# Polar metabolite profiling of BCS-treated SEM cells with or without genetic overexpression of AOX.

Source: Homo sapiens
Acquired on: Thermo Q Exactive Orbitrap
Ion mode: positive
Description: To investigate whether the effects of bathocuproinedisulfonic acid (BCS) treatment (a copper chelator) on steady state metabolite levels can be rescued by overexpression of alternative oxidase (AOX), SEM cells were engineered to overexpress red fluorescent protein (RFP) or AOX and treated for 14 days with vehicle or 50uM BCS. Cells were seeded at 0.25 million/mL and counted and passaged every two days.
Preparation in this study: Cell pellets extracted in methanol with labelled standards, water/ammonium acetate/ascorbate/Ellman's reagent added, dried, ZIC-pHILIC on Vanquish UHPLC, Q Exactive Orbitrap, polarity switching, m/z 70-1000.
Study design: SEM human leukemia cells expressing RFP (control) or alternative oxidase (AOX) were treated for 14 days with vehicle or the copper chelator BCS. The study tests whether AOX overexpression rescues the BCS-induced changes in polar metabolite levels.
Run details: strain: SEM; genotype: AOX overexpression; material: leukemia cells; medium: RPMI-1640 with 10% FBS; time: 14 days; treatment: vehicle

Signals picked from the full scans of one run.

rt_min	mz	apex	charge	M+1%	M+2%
12.06	604.920	3.7e4	-	-	-
12.08	389.030	1.7e5	-	-	-
12.08	522.922	3.7e4	-	-	-
12.11	310.007	9.3e4	-	-	-
12.11	370.095	7.8e4	-	-	-
12.11	405.006	5.6e4	-	-	-
12.11	375.051	3.6e4	-	-	-
12.13	417.968	1.0e5	-	-	-
12.13	292.981	6.5e4	-	-	-
12.13	698.964	6.2e4	-	-	-
12.13	416.984	4.4e4	-	-	-
12.13	314.963	4.1e4	-	-	-
12.13	422.034	4.1e4	-	-	-
12.13	176.994	3.8e4	-	-	-
12.13	372.033	3.8e4	-	-	-
12.13	720.948	3.5e4	-	-	-
12.13	243.026	3.4e4	-	-	-
12.16	297.055	1.6e5	-	-	-
12.16	256.029	1.6e5	-	-	-
12.16	621.312	8.4e4	-	-	-
12.16	439.937	5.1e4	-	-	-
12.16	289.979	5.1e4	-	-	-
12.16	264.071	4.2e4	-	-	-
12.16	274.040	3.7e4	-	-	-
12.16	94.065	3.3e4	-	-	-
12.18	617.816	1.1e5	-	-	-
12.18	236.997	8.9e4	-	-	-
12.18	341.001	5.8e4	-	-	-
12.18	173.117	3.7e4	-	-	-
12.21	215.016	4.0e5	1	7	-
12.21	709.928	2.3e5	-	-	-
12.21	455.022	6.5e4	-	-	-
12.21	227.183	4.4e4	-	-	-
12.21	830.585	3.8e4	-	-	-
12.21	230.989	3.6e4	-	-	-
12.23	828.418	1.6e5	-	-	-
12.23	709.641	8.8e4	-	-	-
12.23	435.977	7.1e4	-	-	-
12.23	160.075	7.1e4	-	-	-
12.23	413.995	4.3e4	-	-	-
